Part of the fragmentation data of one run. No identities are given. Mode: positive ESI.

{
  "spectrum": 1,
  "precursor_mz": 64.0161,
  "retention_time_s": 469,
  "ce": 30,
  "msms": [[53.5359, 94], [58.7995, 84], [59.5824, 100], [59.7755, 95]]
}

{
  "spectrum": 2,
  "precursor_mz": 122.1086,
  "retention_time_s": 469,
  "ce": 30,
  "msms": [[76.1030, 100], [122.1084, 34]]
}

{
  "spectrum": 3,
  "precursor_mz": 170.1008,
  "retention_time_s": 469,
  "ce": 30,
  "msms": [[61.0209, 1], [64.9434, 1], [92.0498, 1], [93.0575, 1], [95.0494, 1], [125.1160, 2], [141.0005, 1], [170.1002, 100]]
}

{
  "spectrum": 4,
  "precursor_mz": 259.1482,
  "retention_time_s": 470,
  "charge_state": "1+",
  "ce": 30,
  "msms": [[56.3061, 54], [61.7698, 65], [188.4965, 59], [202.5365, 100], [218.1533, 62]]
}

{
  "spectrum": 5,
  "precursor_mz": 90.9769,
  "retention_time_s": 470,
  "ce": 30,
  "msms": [[62.9820, 99], [66.0563, 77], [90.9765, 100]]
}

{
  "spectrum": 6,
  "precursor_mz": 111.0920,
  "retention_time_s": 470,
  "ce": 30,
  "msms": [[70.0654, 22], [111.0920, 100]]
}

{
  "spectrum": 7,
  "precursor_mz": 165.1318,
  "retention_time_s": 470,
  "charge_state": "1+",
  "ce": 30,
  "msms": [[85.0286, 2], [103.0392, 15], [105.1104, 4], [165.1317, 100]]
}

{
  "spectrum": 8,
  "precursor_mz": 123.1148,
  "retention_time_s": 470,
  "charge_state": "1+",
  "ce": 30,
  "msms": [[77.1092, 100], [123.1148, 34]]
}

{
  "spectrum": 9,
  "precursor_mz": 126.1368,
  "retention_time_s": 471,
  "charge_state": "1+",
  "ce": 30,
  "msms": [[82.0714, 21], [126.1370, 100]]
}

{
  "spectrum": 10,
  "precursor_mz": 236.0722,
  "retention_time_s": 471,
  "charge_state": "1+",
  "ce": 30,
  "msms": [[136.0202, 3], [141.0008, 6], [168.0827, 3], [219.0483, 47], [236.0723, 100]]
}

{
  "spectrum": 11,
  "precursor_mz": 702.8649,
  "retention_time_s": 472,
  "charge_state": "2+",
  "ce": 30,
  "msms": [[158.9644, 35], [226.9520, 100], [294.9398, 6], [362.9272, 29], [430.9145, 19]]
}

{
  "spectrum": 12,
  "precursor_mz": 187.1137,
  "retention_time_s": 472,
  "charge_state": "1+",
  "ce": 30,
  "msms": [[125.0212, 100], [187.1136, 32]]
}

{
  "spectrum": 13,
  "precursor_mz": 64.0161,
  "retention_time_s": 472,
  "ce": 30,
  "msms": [[62.0778, 100]]
}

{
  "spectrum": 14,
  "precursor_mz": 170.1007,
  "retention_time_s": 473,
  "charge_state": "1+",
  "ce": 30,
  "msms": [[92.0495, 1], [125.1162, 1], [141.0012, 1], [170.1002, 100]]
}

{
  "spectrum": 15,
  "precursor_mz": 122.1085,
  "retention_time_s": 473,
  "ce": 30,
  "msms": [[76.1030, 100], [122.1086, 32]]
}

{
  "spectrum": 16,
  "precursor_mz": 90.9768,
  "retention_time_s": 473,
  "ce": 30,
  "msms": [[69.2644, 85], [88.8368, 100]]
}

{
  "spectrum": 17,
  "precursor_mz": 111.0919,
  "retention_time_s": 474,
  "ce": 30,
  "msms": [[70.0654, 22], [111.0920, 100]]
}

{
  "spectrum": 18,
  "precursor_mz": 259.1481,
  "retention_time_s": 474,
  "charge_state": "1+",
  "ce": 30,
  "msms": [[53.5267, 61], [59.1146, 55], [90.9390, 73], [102.0939, 70], [112.6080, 57], [172.4742, 69], [201.0079, 100], [247.6949, 74]]
}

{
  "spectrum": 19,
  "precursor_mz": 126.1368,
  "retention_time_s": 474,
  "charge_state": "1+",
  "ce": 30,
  "msms": [[62.0985, 4], [80.1312, 100]]
}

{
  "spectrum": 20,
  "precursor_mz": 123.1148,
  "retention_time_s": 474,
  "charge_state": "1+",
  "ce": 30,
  "msms": [[77.1093, 100], [123.1149, 30]]
}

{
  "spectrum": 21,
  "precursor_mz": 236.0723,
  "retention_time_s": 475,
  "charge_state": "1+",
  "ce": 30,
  "msms": [[95.0493, 9], [141.0018, 27], [169.8043, 6], [219.0484, 95], [236.0727, 100]]
}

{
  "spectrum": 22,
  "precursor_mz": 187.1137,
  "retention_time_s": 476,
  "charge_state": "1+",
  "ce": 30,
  "msms": [[125.0213, 100], [187.1134, 32]]
}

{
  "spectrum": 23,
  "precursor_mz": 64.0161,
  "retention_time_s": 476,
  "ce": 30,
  "msms": [[58.8436, 95], [61.2245, 100]]
}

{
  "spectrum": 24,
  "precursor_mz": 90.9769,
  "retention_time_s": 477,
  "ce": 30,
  "msms": [[82.7040, 95], [84.3698, 81], [90.9776, 100]]
}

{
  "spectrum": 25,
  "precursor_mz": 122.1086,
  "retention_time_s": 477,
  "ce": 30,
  "msms": [[76.1029, 100]]
}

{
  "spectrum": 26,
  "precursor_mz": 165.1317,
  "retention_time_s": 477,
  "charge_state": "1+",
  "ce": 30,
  "msms": [[85.0284, 2], [103.0393, 15], [105.1103, 4], [165.1317, 100]]
}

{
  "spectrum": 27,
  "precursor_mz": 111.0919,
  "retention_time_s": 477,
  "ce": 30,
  "msms": [[70.0653, 23], [111.0919, 100]]
}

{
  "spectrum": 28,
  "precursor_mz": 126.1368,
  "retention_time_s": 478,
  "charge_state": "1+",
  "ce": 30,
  "msms": [[62.0984, 6], [80.1312, 100], [126.1367, 3]]
}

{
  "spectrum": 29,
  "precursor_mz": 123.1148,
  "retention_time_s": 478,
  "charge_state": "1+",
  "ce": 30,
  "msms": [[77.1093, 100], [123.1149, 30]]
}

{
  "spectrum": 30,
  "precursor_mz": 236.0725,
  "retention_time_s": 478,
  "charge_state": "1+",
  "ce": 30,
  "msms": [[60.0476, 5], [95.0490, 7], [141.0003, 14], [219.0481, 100], [236.0727, 35]]
}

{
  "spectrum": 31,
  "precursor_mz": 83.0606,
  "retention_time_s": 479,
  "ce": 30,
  "msms": [[56.0498, 2], [83.0605, 100]]
}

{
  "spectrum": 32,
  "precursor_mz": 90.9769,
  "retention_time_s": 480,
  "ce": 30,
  "msms": [[59.5953, 77], [65.5862, 81], [66.3735, 79], [73.6200, 84], [81.2228, 74], [82.1213, 94], [86.8113, 100]]
}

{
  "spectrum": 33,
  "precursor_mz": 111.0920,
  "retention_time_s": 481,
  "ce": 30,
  "msms": [[70.0653, 22], [111.0920, 100]]
}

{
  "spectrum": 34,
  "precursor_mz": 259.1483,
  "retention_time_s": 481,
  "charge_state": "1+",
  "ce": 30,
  "msms": [[84.0449, 100], [85.9204, 89], [149.9086, 85], [193.9013, 72]]
}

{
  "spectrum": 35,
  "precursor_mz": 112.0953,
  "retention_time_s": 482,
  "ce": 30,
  "msms": [[70.0654, 9], [71.0686, 13], [77.0161, 1], [97.0767, 2], [112.0955, 100]]
}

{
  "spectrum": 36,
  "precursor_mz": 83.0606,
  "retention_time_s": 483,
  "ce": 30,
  "msms": [[56.0499, 2], [83.0606, 100]]
}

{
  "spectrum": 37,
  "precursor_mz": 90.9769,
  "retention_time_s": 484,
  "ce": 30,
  "msms": [[61.8299, 81], [62.0460, 82], [62.7415, 97], [64.5135, 84], [87.8537, 100]]
}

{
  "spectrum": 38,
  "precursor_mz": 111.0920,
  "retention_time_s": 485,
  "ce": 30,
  "msms": [[70.0654, 21], [111.0920, 100]]
}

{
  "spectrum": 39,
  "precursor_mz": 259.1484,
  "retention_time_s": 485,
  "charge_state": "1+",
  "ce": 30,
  "msms": [[50.0950, 87], [51.9564, 100], [61.1326, 94], [128.2904, 90], [136.1807, 87], [220.4274, 94]]
}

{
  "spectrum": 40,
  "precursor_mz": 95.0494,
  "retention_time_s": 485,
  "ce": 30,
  "msms": [[67.0545, 15], [95.0494, 100]]
}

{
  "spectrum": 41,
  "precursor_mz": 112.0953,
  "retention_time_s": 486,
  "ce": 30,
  "msms": [[70.0655, 9], [71.0687, 17], [73.0140, 1], [97.0763, 2], [112.0956, 100]]
}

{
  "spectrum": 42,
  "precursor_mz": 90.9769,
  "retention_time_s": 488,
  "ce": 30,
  "msms": [[61.4026, 86], [88.3240, 100]]
}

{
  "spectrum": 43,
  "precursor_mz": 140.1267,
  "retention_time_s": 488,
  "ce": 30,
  "msms": [[98.0798, 6], [98.0970, 3], [99.1002, 6], [112.0954, 9], [116.9722, 5], [140.1271, 100]]
}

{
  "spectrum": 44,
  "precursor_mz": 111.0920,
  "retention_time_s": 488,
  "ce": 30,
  "msms": [[70.0654, 22], [111.0920, 100]]
}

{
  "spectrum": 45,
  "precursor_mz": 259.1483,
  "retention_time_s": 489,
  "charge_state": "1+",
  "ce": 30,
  "msms": [[52.6470, 96], [54.4599, 97], [72.9832, 95], [73.2322, 94], [85.8248, 89], [113.1140, 100], [203.0497, 92]]
}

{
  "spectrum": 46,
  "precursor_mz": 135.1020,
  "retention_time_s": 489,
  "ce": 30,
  "msms": [[62.3400, 7], [73.0845, 10], [87.5709, 8], [93.0742, 100]]
}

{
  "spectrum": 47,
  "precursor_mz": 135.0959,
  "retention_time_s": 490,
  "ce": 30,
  "msms": [[90.0743, 3], [93.0741, 100], [135.0959, 71]]
}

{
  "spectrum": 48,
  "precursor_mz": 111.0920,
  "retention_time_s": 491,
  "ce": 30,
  "msms": [[70.0654, 22], [111.0920, 100]]
}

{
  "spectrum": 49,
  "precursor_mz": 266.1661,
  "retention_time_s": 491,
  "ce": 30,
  "msms": [[90.0552, 8], [93.0741, 8], [132.0771, 93], [135.0959, 100]]
}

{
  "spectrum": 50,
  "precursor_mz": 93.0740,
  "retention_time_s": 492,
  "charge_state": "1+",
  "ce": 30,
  "msms": [[67.0526, 5], [69.5750, 5], [69.7705, 5], [85.9324, 5], [93.0741, 100]]
}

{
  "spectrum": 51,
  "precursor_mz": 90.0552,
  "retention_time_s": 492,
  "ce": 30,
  "msms": [[72.0810, 22], [90.0552, 100]]
}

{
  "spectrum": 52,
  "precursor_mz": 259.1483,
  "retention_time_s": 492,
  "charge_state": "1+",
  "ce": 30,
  "msms": [[56.3687, 75], [66.5740, 92], [68.3117, 82], [98.6873, 80], [146.7745, 88], [201.9504, 100], [203.7916, 83]]
}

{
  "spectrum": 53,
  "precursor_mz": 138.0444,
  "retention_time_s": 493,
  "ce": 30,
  "msms": [[95.6996, 8], [105.2601, 9], [115.1827, 11], [120.0479, 15], [138.0446, 100]]
}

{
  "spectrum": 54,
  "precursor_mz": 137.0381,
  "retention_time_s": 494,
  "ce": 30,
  "msms": [[60.8884, 15], [95.0781, 33], [137.0384, 100]]
}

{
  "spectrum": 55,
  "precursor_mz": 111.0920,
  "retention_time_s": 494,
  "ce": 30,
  "msms": [[70.0653, 23], [111.0920, 100]]
}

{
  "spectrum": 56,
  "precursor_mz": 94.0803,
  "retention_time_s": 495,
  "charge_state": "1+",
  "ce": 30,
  "msms": [[55.0715, 38], [59.7955, 45], [60.2864, 39], [60.2900, 41], [61.7307, 38], [64.8072, 39], [69.8743, 41], [76.5635, 40], [94.0805, 100]]
}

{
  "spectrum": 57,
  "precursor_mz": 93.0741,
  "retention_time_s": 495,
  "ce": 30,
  "msms": [[55.9044, 70], [93.0740, 100]]
}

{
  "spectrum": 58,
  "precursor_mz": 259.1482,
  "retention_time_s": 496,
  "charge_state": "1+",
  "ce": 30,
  "msms": [[107.4457, 87], [114.0063, 100], [231.7468, 100]]
}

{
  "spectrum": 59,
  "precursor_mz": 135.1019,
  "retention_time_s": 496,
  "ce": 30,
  "msms": [[57.0658, 8], [73.0843, 9], [93.0742, 100]]
}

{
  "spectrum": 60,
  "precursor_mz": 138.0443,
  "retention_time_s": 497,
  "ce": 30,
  "msms": [[93.9070, 25], [109.0516, 38], [109.8567, 26], [138.0438, 100]]
}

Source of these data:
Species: Homo sapiens
Mass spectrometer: Thermo Q Exactive Plus Orbitrap
Study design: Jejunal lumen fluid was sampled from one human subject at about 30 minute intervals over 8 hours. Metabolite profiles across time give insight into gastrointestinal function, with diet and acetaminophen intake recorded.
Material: jejunum lumen supernatant
Time: time point 19
Method: HILIC, positive mode
Sample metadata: factor: Time point 19
Dataset: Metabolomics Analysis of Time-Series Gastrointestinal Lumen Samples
